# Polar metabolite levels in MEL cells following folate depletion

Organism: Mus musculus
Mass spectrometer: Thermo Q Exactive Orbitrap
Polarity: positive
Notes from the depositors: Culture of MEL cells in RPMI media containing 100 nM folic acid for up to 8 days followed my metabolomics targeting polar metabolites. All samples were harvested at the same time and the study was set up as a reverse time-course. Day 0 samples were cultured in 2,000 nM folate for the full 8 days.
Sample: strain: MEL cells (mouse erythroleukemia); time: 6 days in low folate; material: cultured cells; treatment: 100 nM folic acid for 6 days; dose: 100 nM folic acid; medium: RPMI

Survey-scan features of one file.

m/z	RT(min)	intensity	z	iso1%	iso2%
369.213	7.83	2.4e5	-	-	-
125.107	7.83	8.6e4	-	-	-
168.065	7.83	7.7e4	-	-	-
360.977	7.83	7.5e4	-	-	-
238.180	7.83	7.0e4	-	-	-
112.051	7.83	6.6e4	-	-	-
221.113	7.83	5.9e4	-	-	-
142.086	7.83	5.5e4	-	-	-
162.998	7.83	5.5e4	-	-	-
146.980	7.87	5.0e5	-	-	-
235.129	7.87	3.1e5	-	-	-
148.097	7.87	1.4e5	-	-	-
150.112	7.87	8.8e4	-	-	-
242.077	7.87	7.7e4	-	-	-
576.410	7.87	6.9e4	-	-	-
162.104	7.87	6.4e4	-	-	-
324.216	7.89	1.1e5	-	-	-
417.209	7.91	1.5e5	1	8	-
152.057	7.91	1.3e5	-	-	-
224.059	7.91	1.1e5	-	-	-
261.144	7.91	9.7e4	-	-	-
464.373	7.91	9.2e4	-	-	-
228.232	7.91	8.5e4	-	-	-
247.166	7.91	7.9e4	-	-	-
116.126	7.91	7.1e4	-	-	-
170.118	7.91	6.8e4	-	-	-
251.981	7.91	6.6e4	-	-	-
180.102	7.91	5.4e4	-	-	-
370.216	7.91	5.3e4	-	-	-
405.570	7.95	1.6e5	-	-	-
277.199	7.95	1.0e5	-	-	-
218.113	7.95	1.0e5	-	-	-
832.115	7.95	9.8e4	-	-	-
146.118	7.95	8.4e4	-	-	-
200.128	7.95	6.8e4	-	-	-
247.057	7.95	5.9e4	-	-	-
252.071	7.95	5.6e4	-	-	-
238.128	7.98	6.2e4	-	-	-
359.204	7.98	5.9e4	-	-	-
354.336	7.98	5.4e4	-	-	-
